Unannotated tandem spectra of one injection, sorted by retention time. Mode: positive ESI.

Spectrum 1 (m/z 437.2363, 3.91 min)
peaks = {
    83.0493: 5,
    86.0966: 12,
    95.0493: 6,
    109.0647: 8,
    120.0809: 11,
    133.0496: 8,
    135.0805: 6,
    147.0804: 6,
    161.0962: 6,
    163.0754: 6,
    199.1115: 6,
    211.1121: 6,
    225.1264: 6,
    227.1068: 6,
    239.1074: 6,
    253.1211: 8,
    257.1172: 7,
    267.1021: 6,
    271.0974: 6,
    281.1167: 7,
    285.1125: 7,
    287.1288: 6,
    299.1291: 6,
    313.1089: 6,
    327.1231: 8,
    345.1345: 6,
    355.1185: 11,
    355.1549: 6,
    373.1300: 13,
    391.1390: 13,
    401.1231: 8,
    401.1708: 7,
    405.1245: 16,
    419.1336: 15,
    419.1895: 12,
    437.2346: 100
}

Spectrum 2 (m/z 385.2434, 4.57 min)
peaks = {
    83.0492: 40,
    86.0966: 64,
    89.0598: 100,
    95.0491: 60,
    97.0648: 51,
    99.0442: 49,
    103.0754: 91,
    105.0699: 41,
    107.0856: 48,
    109.0647: 57,
    119.0856: 44,
    123.0803: 50,
    125.0599: 47,
    127.0752: 45,
    131.0856: 52,
    135.0803: 48,
    145.1334: 57,
    151.0755: 40,
    159.0802: 42,
    161.0961: 59,
    163.0755: 49,
    167.0703: 40,
    172.1331: 70,
    173.0958: 43,
    177.0907: 54,
    177.1136: 41,
    189.0903: 41,
    215.1065: 40,
    241.0631: 88,
    321.1312: 49,
    344.1490: 73,
    349.1234: 42,
    350.1282: 66,
    367.1238: 98,
    367.1736: 61,
    368.1403: 61
}

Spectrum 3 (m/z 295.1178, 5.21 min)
peaks = {
    84.0809: 56,
    93.0698: 27,
    95.0491: 35,
    95.0856: 27,
    97.0648: 26,
    99.0440: 55,
    107.0855: 36,
    109.0648: 39,
    109.1012: 39,
    119.0855: 30,
    121.0646: 30,
    123.0804: 28,
    125.0961: 28,
    135.0804: 29,
    137.0597: 29,
    151.0755: 34,
    157.1012: 26,
    161.0961: 33,
    175.0752: 26,
    175.1117: 39,
    189.0908: 47,
    189.1270: 33,
    203.1062: 55,
    217.0854: 36,
    217.1219: 55,
    231.1006: 68,
    231.1362: 42,
    235.0959: 34,
    235.1320: 29,
    249.1123: 65,
    249.1487: 31,
    259.0968: 40,
    259.1331: 58,
    277.1076: 67,
    277.1439: 75,
    295.1155: 100
}

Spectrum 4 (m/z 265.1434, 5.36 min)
peaks = {
    95.0490: 8,
    97.0284: 11,
    99.0440: 9,
    105.0699: 8,
    107.0854: 12,
    109.0647: 9,
    111.0440: 14,
    119.0854: 9,
    123.0803: 8,
    135.0804: 7,
    145.1011: 11,
    159.0805: 8,
    159.1168: 13,
    161.0961: 11,
    163.0751: 8,
    173.0960: 11,
    177.0906: 8,
    187.1114: 13,
    188.1068: 8,
    189.0909: 7,
    191.1062: 8,
    193.1199: 10,
    201.1271: 12,
    204.1017: 12,
    205.0844: 8,
    205.1217: 21,
    206.1174: 14,
    207.1012: 12,
    219.1021: 9,
    219.1376: 11,
    219.1854: 11,
    223.1324: 14,
    229.1218: 9,
    247.1335: 19,
    248.1280: 16,
    265.1414: 100
}

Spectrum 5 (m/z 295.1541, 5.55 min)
peaks = {
    81.0700: 16,
    84.0808: 44,
    93.0699: 13,
    95.0491: 15,
    95.0855: 13,
    97.0647: 13,
    99.0440: 19,
    105.0698: 14,
    107.0855: 19,
    109.0647: 23,
    119.0854: 16,
    123.0803: 19,
    125.0960: 18,
    133.1011: 16,
    135.0803: 14,
    137.0960: 15,
    149.0961: 14,
    151.0754: 17,
    157.1012: 13,
    161.0961: 21,
    165.0908: 14,
    175.1116: 14,
    179.0701: 14,
    184.1332: 15,
    189.0906: 14,
    189.1269: 16,
    203.1064: 15,
    217.1220: 18,
    226.1675: 16,
    231.1378: 29,
    235.1322: 15,
    249.1481: 23,
    259.1328: 22,
    277.1073: 13,
    277.1432: 36,
    295.1502: 100
}

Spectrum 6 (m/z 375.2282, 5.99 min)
peaks = {
    81.0700: 9,
    83.0492: 7,
    93.0700: 9,
    95.0492: 10,
    95.0855: 9,
    99.0440: 7,
    107.0854: 12,
    109.0648: 10,
    109.1010: 9,
    119.0856: 11,
    121.1012: 10,
    123.0805: 9,
    133.1011: 8,
    135.0804: 11,
    137.0598: 7,
    145.1010: 9,
    149.0960: 8,
    151.0753: 10,
    157.1012: 7,
    159.1168: 7,
    161.0960: 7,
    173.0960: 7,
    180.1746: 14,
    213.1276: 7,
    241.1218: 7,
    269.1523: 7,
    283.1336: 8,
    311.1288: 8,
    311.1649: 12,
    329.1399: 9,
    329.1763: 9,
    339.1598: 9,
    343.1280: 7,
    357.1350: 14,
    357.1717: 18,
    375.2281: 100
}

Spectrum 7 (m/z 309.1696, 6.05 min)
peaks = {
    81.0700: 24,
    83.0492: 22,
    85.0649: 34,
    93.0699: 23,
    95.0491: 27,
    95.0855: 25,
    99.0440: 30,
    105.0335: 52,
    105.0698: 22,
    107.0855: 32,
    109.0647: 32,
    109.1012: 33,
    119.0855: 25,
    121.1011: 22,
    123.0804: 30,
    133.1011: 24,
    135.0804: 20,
    145.1011: 24,
    149.0959: 23,
    151.0753: 25,
    160.0426: 23,
    161.0960: 22,
    174.0549: 65,
    175.1117: 24,
    189.1271: 22,
    203.1065: 24,
    217.1220: 26,
    231.1381: 29,
    245.1163: 20,
    259.1329: 22,
    273.1487: 28,
    273.1843: 21,
    277.1438: 32,
    291.1218: 25,
    291.1588: 22,
    309.1659: 100
}

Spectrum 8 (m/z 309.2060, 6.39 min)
peaks = {
    81.0700: 10,
    93.0698: 9,
    95.0490: 9,
    95.0854: 10,
    99.0440: 8,
    101.0596: 7,
    105.0335: 7,
    105.0698: 7,
    107.0854: 11,
    109.0647: 11,
    109.1012: 8,
    111.0803: 6,
    119.0854: 9,
    120.0807: 6,
    121.1010: 8,
    123.0803: 10,
    125.0960: 10,
    133.1009: 7,
    135.0802: 7,
    145.1010: 7,
    149.0960: 9,
    157.1009: 6,
    161.0961: 7,
    163.1117: 6,
    165.0907: 6,
    174.0548: 8,
    190.0497: 12,
    190.0859: 8,
    203.1064: 7,
    231.1012: 7,
    232.0964: 8,
    273.1490: 7,
    273.1846: 8,
    291.1591: 11,
    291.1954: 20,
    309.2066: 100
}

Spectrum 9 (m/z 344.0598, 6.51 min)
peaks = {
    81.0700: 14,
    93.0699: 17,
    95.0491: 21,
    95.0855: 19,
    97.0647: 12,
    99.0440: 29,
    105.0698: 13,
    107.0855: 23,
    109.0648: 18,
    109.1011: 20,
    119.0855: 16,
    121.1012: 18,
    123.0239: 17,
    123.0804: 16,
    125.0961: 13,
    127.0752: 14,
    133.1010: 21,
    135.0806: 17,
    149.0961: 15,
    153.0910: 15,
    163.1119: 14,
    165.0909: 14,
    179.1067: 15,
    231.1383: 16,
    249.1485: 15,
    273.1488: 19,
    273.1850: 14,
    277.1436: 18,
    283.0436: 19,
    291.1593: 35,
    291.1953: 20,
    295.1540: 15,
    309.1330: 15,
    309.1695: 39,
    326.1418: 15,
    344.0599: 100
}

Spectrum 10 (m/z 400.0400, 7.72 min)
peaks = {
    81.0700: 62,
    85.0648: 44,
    93.0699: 48,
    95.0492: 68,
    95.0855: 66,
    99.0440: 89,
    105.0699: 50,
    107.0855: 79,
    109.0649: 67,
    109.1013: 100,
    119.0856: 54,
    121.0647: 41,
    121.1011: 62,
    123.0803: 55,
    125.0961: 50,
    127.0754: 43,
    131.0853: 41,
    133.1011: 59,
    135.0802: 44,
    137.0960: 47,
    145.1009: 56,
    149.0962: 58,
    151.0756: 43,
    159.1168: 62,
    161.0962: 48,
    165.0909: 48,
    172.9920: 64,
    189.1273: 41,
    199.0074: 73,
    319.1907: 48,
    333.1692: 44,
    333.2066: 43,
    347.1851: 48,
    351.1807: 47,
    365.1959: 63,
    400.0426: 41
}

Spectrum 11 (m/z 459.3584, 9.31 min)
peaks = {
    81.0701: 70,
    93.0699: 55,
    95.0492: 33,
    95.0855: 87,
    97.0648: 26,
    99.0440: 26,
    105.0699: 58,
    107.0855: 87,
    109.0648: 40,
    109.1012: 73,
    119.0855: 61,
    121.0647: 28,
    121.1012: 63,
    123.0805: 37,
    123.1167: 45,
    125.0960: 27,
    131.0854: 29,
    133.1012: 65,
    135.0805: 38,
    135.1167: 35,
    145.1011: 40,
    147.1169: 49,
    149.0964: 38,
    151.0752: 29,
    157.1011: 33,
    159.1167: 40,
    161.0961: 29,
    161.1326: 26,
    163.1117: 30,
    171.1164: 30,
    172.0971: 29,
    175.1116: 37,
    187.1116: 27,
    189.1243: 57,
    257.1863: 43,
    459.3569: 100
}

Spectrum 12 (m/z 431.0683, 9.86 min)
peaks = {
    81.0700: 98,
    85.0649: 52,
    91.0580: 83,
    93.0699: 78,
    95.0491: 48,
    95.0855: 100,
    97.0648: 39,
    105.0698: 68,
    107.0855: 98,
    109.0648: 58,
    109.1012: 100,
    111.0804: 40,
    119.0855: 83,
    121.1011: 84,
    123.0805: 49,
    123.1166: 44,
    125.0959: 42,
    131.0856: 53,
    133.1011: 86,
    135.0803: 59,
    135.1167: 43,
    137.0959: 40,
    145.1010: 71,
    147.0801: 37,
    147.1168: 61,
    149.0959: 52,
    151.0757: 36,
    157.1012: 50,
    159.1168: 56,
    161.0960: 45,
    171.1167: 45,
    173.0962: 53,
    173.1322: 39,
    175.1117: 40,
    344.9765: 92,
    413.3124: 51
}

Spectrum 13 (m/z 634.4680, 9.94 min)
peaks = {
    79.0545: 43,
    80.0497: 63,
    81.0700: 89,
    82.0652: 77,
    85.0648: 45,
    91.0535: 35,
    93.0700: 59,
    95.0492: 61,
    95.0855: 80,
    97.0648: 100,
    99.0441: 34,
    105.0699: 53,
    107.0856: 89,
    109.0284: 39,
    109.0649: 49,
    109.1012: 63,
    119.0855: 72,
    121.1011: 72,
    123.0805: 38,
    125.0962: 41,
    131.0855: 47,
    133.1009: 59,
    135.0802: 41,
    135.1167: 37,
    145.1011: 46,
    147.0802: 39,
    147.1170: 39,
    149.0960: 42,
    159.1169: 53,
    161.0958: 36,
    161.1320: 33,
    184.0732: 34,
    493.3531: 35,
    584.3032: 43,
    602.3157: 51,
    616.3042: 78
}

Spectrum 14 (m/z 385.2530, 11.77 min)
peaks = {
    81.0701: 14,
    95.0856: 9,
    97.1012: 9,
    105.0696: 6,
    107.0856: 5,
    109.1012: 19,
    121.1011: 12,
    123.0812: 6,
    168.9955: 5,
    221.0955: 15,
    273.1277: 8,
    301.1610: 9,
    324.3251: 13,
    385.2534: 100
}

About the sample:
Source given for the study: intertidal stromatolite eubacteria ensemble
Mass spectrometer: Q Exactive
Setting: stromatolite barrage pool
Method: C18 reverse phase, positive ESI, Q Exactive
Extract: methanol (100%)
Site: S7
Material: pool water (dissolved organic matter)
Dataset: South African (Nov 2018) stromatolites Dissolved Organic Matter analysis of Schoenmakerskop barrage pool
